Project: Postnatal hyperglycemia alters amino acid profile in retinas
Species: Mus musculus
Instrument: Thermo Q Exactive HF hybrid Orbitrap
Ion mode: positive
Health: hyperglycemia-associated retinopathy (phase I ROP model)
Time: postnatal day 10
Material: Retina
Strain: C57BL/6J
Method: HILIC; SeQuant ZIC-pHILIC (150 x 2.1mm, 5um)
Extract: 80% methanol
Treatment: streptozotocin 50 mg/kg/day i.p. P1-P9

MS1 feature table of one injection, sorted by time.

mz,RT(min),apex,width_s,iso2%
668.1564,13.74,5.6e4,16,-
290.1455,13.74,5.1e4,13,-
212.1509,13.74,5.0e4,10,-
549.3989,13.74,3.9e4,14,-
123.0555,13.81,8.8e4,87,-
225.0156,13.81,5.0e4,14,-
617.6982,13.83,9.2e4,38,-
375.1144,13.83,4.5e4,18,-
278.0632,13.86,2.0e5,16,-
322.1243,13.86,9.9e4,10,-
306.0954,13.86,9.5e4,12,-
609.1889,13.86,7.2e4,10,-
241.0816,13.86,5.2e4,11,-
269.0765,13.86,5.0e4,12,-
277.1882,13.86,3.8e4,8,-
84.0450,13.88,3.6e5,14,-
343.0536,13.88,2.6e5,15,8
408.1611,13.88,2.5e5,15,-
581.1940,13.88,2.4e5,10,5
261.0367,13.88,2.4e5,16,-
287.0870,13.88,2.2e5,11,-
283.0185,13.88,1.2e5,18,-
706.3698,13.88,1.1e5,36,-
102.0555,13.88,8.8e4,14,-
243.0262,13.88,7.6e4,15,-
320.1084,13.88,6.0e4,12,-
475.2035,13.88,6.0e4,15,-
446.1169,13.88,4.9e4,11,-
626.2155,13.88,4.7e4,8,-
88.0399,13.88,4.5e4,12,-
245.0765,13.88,3.8e4,12,-
488.1643,13.88,3.7e4,15,-
158.0447,13.88,3.7e4,14,-
263.0871,13.90,1.9e5,16,-
299.0849,13.90,1.9e5,12,-
538.1680,13.90,1.2e5,14,-
447.0385,13.90,7.2e4,15,-
349.0614,13.90,7.0e4,12,-
618.5759,13.90,3.8e4,24,-
278.1001,13.90,3.4e4,14,-
431.1021,13.92,2.5e5,12,9
449.0771,13.92,1.4e5,14,8
453.0841,13.92,5.0e4,12,-
187.0000,13.92,4.9e4,20,-
303.0475,13.92,4.2e4,21,-
549.5113,13.92,4.1e4,12,-
243.0738,13.95,1.9e5,37,-
404.0253,13.95,1.7e5,15,-
334.0351,13.95,7.4e4,12,-
592.8082,13.95,3.4e4,15,-
347.1669,14.06,4.8e4,16,-
104.1265,14.11,2.9e5,5,-
291.0819,14.11,1.3e5,12,-
313.0637,14.11,1.1e5,11,-
336.1397,14.11,6.8e4,14,-
104.0880,14.13,3.5e5,7,-
97.9919,14.13,2.0e5,71,-
114.1280,14.13,1.4e5,28,-
249.0713,14.13,9.0e4,12,-
537.0990,14.13,8.7e4,15,-
240.9246,14.13,7.5e4,28,-
220.9251,14.13,7.5e4,27,-
217.9499,14.13,7.2e4,31,-
265.0556,14.13,4.9e4,35,-
300.8913,14.13,4.7e4,24,-
164.9298,14.15,1.0e5,28,-
74.0854,14.15,5.4e4,18,-
104.1271,14.18,3.2e5,6,-
104.1438,14.18,6.0e4,29,-
290.0978,14.20,9.1e4,18,-
198.9431,14.20,8.0e4,33,-
205.1179,14.20,4.1e4,14,-
337.1714,14.20,4.0e4,27,-
192.0499,14.20,4.0e4,11,-
183.9744,14.20,3.8e4,39,-
218.9839,14.22,1.2e5,39,-
262.9065,14.22,1.0e5,25,-
993.5066,14.22,4.8e4,17,-
297.9162,14.22,4.6e4,30,-
593.0594,14.22,4.1e4,17,-
260.0104,14.22,4.0e4,42,-
239.9318,14.22,3.3e4,24,-
235.9126,14.22,3.3e4,10,-
157.0798,14.25,8.7e4,15,-
592.8097,14.25,4.6e4,9,-
104.1453,14.27,1.4e5,5,-
104.1645,14.27,1.0e5,6,-
128.9535,14.27,1.0e5,31,-
319.1608,14.27,5.1e4,22,-
104.0489,14.30,2.1e5,8,-
104.1463,14.30,1.6e5,8,-
104.1219,14.30,3.6e4,7,-
709.7920,14.32,3.7e5,35,-
621.3190,14.32,2.8e5,31,-
104.0711,14.32,2.0e5,11,-
104.0684,14.32,1.1e5,14,-
592.9341,14.32,7.9e4,7,-
706.3699,14.32,6.6e4,6,-
377.0006,14.32,3.2e4,10,-
621.4446,14.34,3.2e5,27,-
238.0376,14.34,2.2e5,13,-
104.0302,14.34,1.1e5,6,-
355.0186,14.34,8.5e4,10,-
74.0858,14.34,4.7e4,8,-
677.3537,14.34,4.6e4,7,-
164.9203,14.34,4.1e4,13,-
260.0196,14.34,3.7e4,13,-
828.0904,14.37,2.0e5,30,-
262.8971,14.37,5.2e4,13,-
828.7587,14.37,4.9e4,27,-
621.1941,14.39,2.2e5,35,-
993.9065,14.39,4.6e4,23,-
330.0725,14.39,4.5e4,47,-
260.0009,14.39,3.6e4,16,-
279.2460,14.39,3.5e4,15,-
183.9649,14.39,3.3e4,12,-
104.0491,14.42,2.7e5,9,-
621.5696,14.42,2.6e5,29,-
621.0686,14.42,1.7e5,12,-
104.1815,14.42,1.4e5,13,-
104.0935,14.42,1.0e5,17,-
104.0341,14.42,9.3e4,9,-
484.2764,14.42,8.0e4,13,-
104.0113,14.42,6.4e4,23,-
993.3033,14.42,6.3e4,7,-
148.0966,14.42,5.1e4,19,-
104.0797,14.42,5.0e4,24,-
104.0784,14.42,4.7e4,22,-
461.6133,14.42,4.6e4,16,-
104.0418,14.42,3.9e4,28,-
256.1652,14.42,3.7e4,12,-
157.0759,14.42,3.3e4,15,-
710.7930,14.42,3.3e4,23,-
828.2575,14.44,3.0e5,28,-
104.0702,14.44,2.2e5,22,-
277.1027,14.44,1.6e5,14,-
828.4248,14.44,1.6e5,22,-
104.0913,14.44,9.4e4,25,-
308.0857,14.44,9.1e4,18,-
104.0328,14.44,8.9e4,18,-
103.8158,14.44,7.8e4,13,-
104.3996,14.44,7.4e4,22,-
710.9364,14.44,5.8e4,16,-
637.1366,14.44,5.1e4,14,-
210.0969,14.44,4.3e4,19,-
104.2037,14.44,4.3e4,12,-
104.0404,14.44,3.5e4,16,-
226.1900,14.44,3.4e4,25,-
186.9328,14.44,3.3e4,26,-
262.1394,14.47,3.8e5,14,-
710.3653,14.47,2.4e5,34,-
234.0767,14.47,2.1e5,20,-
993.7066,14.47,9.1e4,13,-
628.3144,14.47,5.2e4,19,-
279.2487,14.47,4.4e4,22,-
248.0761,14.49,1.1e5,14,-
621.8197,14.49,8.6e4,30,-
827.7558,14.49,5.3e4,32,-
618.9420,14.49,4.5e4,19,-
723.7866,14.49,4.4e4,10,-
182.0841,14.49,3.5e4,27,-
308.0806,14.52,3.3e5,13,-
709.6488,14.52,1.9e5,36,-
103.8139,14.52,8.6e4,17,-
86.0971,14.52,8.3e4,19,-
157.0799,14.52,7.5e4,18,-
621.9455,14.52,6.8e4,22,-
484.1164,14.52,6.1e4,14,-
675.0724,14.52,5.2e4,12,-
214.0990,14.52,5.0e4,16,-
651.1064,14.52,4.7e4,14,-
226.1922,14.52,4.0e4,17,-
461.6190,14.52,4.0e4,18,-
186.9348,14.52,3.3e4,21,-
270.0581,14.52,3.2e4,14,-
104.1183,14.54,1.9e5,13,-
104.0305,14.54,1.7e5,15,-
827.9237,14.54,1.4e5,27,-
724.0744,14.54,6.9e4,11,-
657.1229,14.54,5.9e4,14,-
657.1490,14.54,5.6e4,10,-
104.0425,14.54,5.4e4,9,-
271.0532,14.54,4.2e4,9,-
133.8404,14.54,3.6e4,22,-
88.0763,14.56,2.1e5,32,-
326.0564,14.56,5.9e4,15,-
308.5823,14.56,5.8e4,15,-
904.7646,14.56,4.8e4,18,-
212.1502,14.56,4.3e4,27,-
76.0764,14.56,3.9e4,40,-
202.2275,14.56,3.7e4,6,-
349.1715,14.56,3.2e4,6,-
290.1455,14.58,3.2e5,15,-
710.5089,14.58,1.9e5,12,-
711.1262,14.58,1.8e5,20,-
304.1612,14.58,1.7e5,11,-
590.0897,14.58,1.0e5,16,-
276.1550,14.58,9.5e4,8,-
844.7521,14.58,5.6e4,14,-
618.3242,14.58,4.7e4,9,-
755.0900,14.58,4.0e4,13,-
844.2499,14.58,3.7e4,10,-
353.4256,14.58,3.7e4,20,-
104.1648,14.60,3.9e5,5,-
249.0713,14.60,1.6e5,15,-
733.1091,14.60,1.2e5,18,-
109.0763,14.60,1.1e5,37,-
245.0765,14.60,6.8e4,10,-
502.0023,14.60,5.7e4,22,-
860.9128,14.60,4.3e4,10,-
348.0699,14.60,4.2e4,18,-
619.1925,14.60,4.1e4,26,-
103.8162,14.63,5.5e4,16,-
100.0763,14.63,4.4e4,12,-
617.8240,14.65,6.8e4,12,-
257.1525,14.67,1.2e5,12,-
212.1506,14.67,4.2e4,13,-
106.0501,14.69,3.4e4,33,-
104.1463,14.71,1.0e5,5,-
388.1093,14.71,5.0e4,17,-
462.1942,14.71,5.0e4,16,-
278.5721,14.71,4.0e4,5,-
104.4016,14.71,3.8e4,5,-
466.0136,14.73,1.1e5,24,-
212.0395,14.73,4.0e4,20,-
104.0493,14.76,8.4e4,8,-
360.0121,14.76,5.9e4,20,-
218.9744,14.76,4.3e4,25,-
162.1123,14.76,3.3e4,67,-
355.0566,14.78,4.3e4,20,-
363.0151,14.80,4.8e4,12,-
338.0301,14.82,2.7e5,17,6
104.0714,14.82,2.3e5,16,-
248.0213,14.82,1.7e5,13,-
152.0565,14.82,4.3e4,29,-
367.9707,14.82,4.1e4,16,-
104.1269,14.84,3.7e5,4,-
292.9416,14.84,4.1e4,19,-
133.0277,14.87,2.5e5,13,-
104.1260,14.87,2.3e5,11,-
252.9766,14.91,1.5e5,17,-
137.9831,14.91,1.5e5,19,-
257.9320,14.91,9.0e4,21,-
260.0009,14.91,8.7e4,27,-
264.0710,14.95,6.4e4,15,-
142.9385,14.98,4.2e5,25,-
262.8875,14.98,1.6e5,24,-
183.9649,14.98,1.1e5,27,-
104.0887,15.00,1.1e5,10,-
265.1114,15.00,9.8e4,40,-
341.0031,15.00,4.5e4,42,-
240.9563,15.00,3.8e4,19,-
164.9204,15.02,8.8e4,23,-
262.8972,15.07,3.9e4,111,-
210.0607,15.09,1.7e5,19,-
206.1518,15.09,1.1e5,22,-
284.1966,15.09,4.7e4,140,-
230.9899,15.11,5.1e4,18,-
236.9980,15.16,1.6e5,35,-
406.1455,15.16,8.0e4,15,-
260.1967,15.18,2.7e5,21,-
188.1155,15.18,2.2e5,14,-
606.0851,15.18,1.1e5,15,-
375.2236,15.18,6.8e4,14,-
628.0670,15.18,3.5e4,14,-
486.0635,15.34,8.7e4,14,-
371.6044,15.41,1.1e5,13,-
742.2024,15.41,3.9e4,14,-
399.1445,15.43,3.7e4,66,-
157.0801,15.46,5.7e4,83,-
330.0728,15.48,4.0e4,73,-
387.1397,15.57,9.2e4,29,-
424.1020,15.60,5.1e4,14,-
183.9746,15.60,4.3e4,104,-
364.2026,15.60,3.5e4,17,-
105.0428,15.64,7.1e4,116,-
90.0920,15.66,3.4e5,38,-
165.0880,15.66,1.8e5,77,-
262.9067,15.76,6.7e4,100,-
306.0753,15.78,8.4e4,17,-
328.0573,15.80,4.7e4,15,-
301.1522,15.87,7.6e4,19,-
142.9481,15.97,3.7e5,108,-
177.0870,15.99,1.1e5,22,-
250.0379,15.99,1.0e5,21,-
523.9984,15.99,6.8e4,40,-
130.0865,16.01,5.6e4,21,-
598.0688,16.08,1.2e5,15,-
218.9841,16.10,9.3e4,114,-
603.0242,16.10,5.6e4,15,-
204.1475,16.13,5.5e4,22,-
220.9253,16.20,7.8e4,105,-
203.0970,16.20,4.6e4,11,-
203.2020,16.24,5.0e4,19,-
242.9072,16.31,3.4e4,90,-
217.9501,16.36,9.4e4,108,-
168.9460,16.38,6.4e4,76,-
164.9301,16.45,2.2e5,92,-
239.9319,16.45,7.0e4,96,-
186.9119,16.45,5.1e4,87,-
76.0764,16.49,1.9e5,25,-
238.8979,16.49,4.1e4,80,-
214.6469,16.61,9.5e4,24,-
137.9839,16.63,1.5e5,93,-
202.9215,16.63,1.1e5,65,-
203.9556,16.63,8.3e4,80,-
162.9291,16.63,7.9e4,80,-
96.9579,16.63,5.8e4,82,-
146.1652,16.63,5.3e4,92,-
136.9499,16.63,3.7e4,62,-
268.8931,16.63,3.5e4,67,-
105.1027,16.63,3.3e4,92,-
369.2494,16.73,1.5e5,25,-
185.1285,16.75,1.9e5,23,-
185.6301,16.82,3.8e4,23,-
464.0176,16.87,6.6e4,28,-
388.0223,16.89,1.2e5,29,-
273.1475,16.89,4.8e4,13,-
179.1284,16.91,2.1e5,25,-
189.1122,16.96,6.4e4,13,-
425.1398,16.99,2.4e5,14,-
357.2491,16.99,1.7e5,25,-
338.3414,16.99,1.4e5,361,-
492.1822,16.99,1.1e5,14,-
385.7165,16.99,6.8e4,18,-
84.0814,16.99,4.0e4,23,-
179.6300,16.99,3.6e4,22,-
276.0711,17.01,3.7e5,13,-
194.0446,17.01,2.8e5,13,-
258.0605,17.01,2.4e5,13,-
286.0554,17.01,2.2e5,13,-
401.0500,17.01,1.9e5,21,-
687.1107,17.01,1.7e5,18,8
130.0500,17.01,1.6e5,18,-
239.1388,17.01,1.3e5,751,-
986.1988,17.01,1.2e5,10,11
240.0500,17.01,8.8e4,13,-
130.0864,17.01,7.9e4,22,-
681.1025,17.01,5.0e4,13,-
148.0603,17.01,4.9e4,26,-
212.1513,17.01,4.7e4,15,-
172.1161,17.01,3.6e4,32,-
190.1566,17.01,3.6e4,15,-
212.0553,17.04,2.0e5,13,-
421.1813,17.04,1.8e5,14,-
103.0871,17.04,5.0e4,26,-
222.0393,17.04,3.5e4,13,-
214.0988,17.04,3.2e4,22,-
322.1843,17.06,5.4e4,15,-
322.1787,17.08,1.1e5,12,-
84.0450,17.08,8.5e4,15,-
343.9426,17.08,7.4e4,15,-
344.1709,17.08,5.7e4,10,-
212.0385,17.08,4.9e4,18,-
681.0920,17.08,4.0e4,15,-
212.1492,17.08,4.0e4,10,-
189.2054,17.08,3.9e4,10,-
171.1128,17.10,4.1e5,535,-
161.1284,17.10,3.3e5,22,-
555.1466,17.10,2.6e5,19,-
308.0907,17.10,2.2e5,23,-
423.0318,17.10,9.5e4,26,-
230.0955,17.10,5.4e4,23,-
362.0302,17.10,4.7e4,18,-
703.0752,17.10,3.9e4,18,-
709.0927,17.10,3.4e4,19,-
464.0075,17.10,3.3e4,29,-
366.0404,17.12,4.1e5,26,-
144.1019,17.12,5.6e4,22,-
257.1526,17.14,6.1e4,26,-
234.0768,17.16,2.8e5,13,-
243.1575,17.16,2.6e5,22,-
445.0140,17.16,4.6e4,29,-
83.0862,17.19,7.6e4,41,-
250.0507,17.21,3.9e4,10,-
152.0917,17.23,5.5e4,108,-
218.9840,17.30,7.1e4,115,-
142.9387,17.35,6.6e4,110,-
220.9252,17.37,6.4e4,105,-
262.9065,17.37,4.2e4,100,-
164.9300,17.40,2.0e5,105,-
183.9745,17.40,3.6e4,105,-
142.9481,17.42,2.9e5,108,-
217.9500,17.44,8.7e4,108,-
191.1388,17.53,3.3e4,25,-
177.0869,17.58,5.2e4,23,-
177.0610,17.58,5.0e4,23,-
155.0790,17.60,1.6e5,25,-
70.0659,17.60,1.0e5,30,-
715.1444,17.65,4.0e4,43,-
133.1251,17.69,4.1e4,11,-
186.9118,17.72,4.9e4,104,-
660.0568,17.74,5.6e4,36,-
612.7670,17.76,7.3e4,45,-
857.5716,17.76,4.6e4,7,-
659.7487,17.81,1.4e5,46,-
612.6953,17.81,8.5e4,36,-
779.6107,17.83,8.8e4,32,-
714.7269,17.86,1.8e5,47,-
714.9776,17.86,8.7e4,33,-
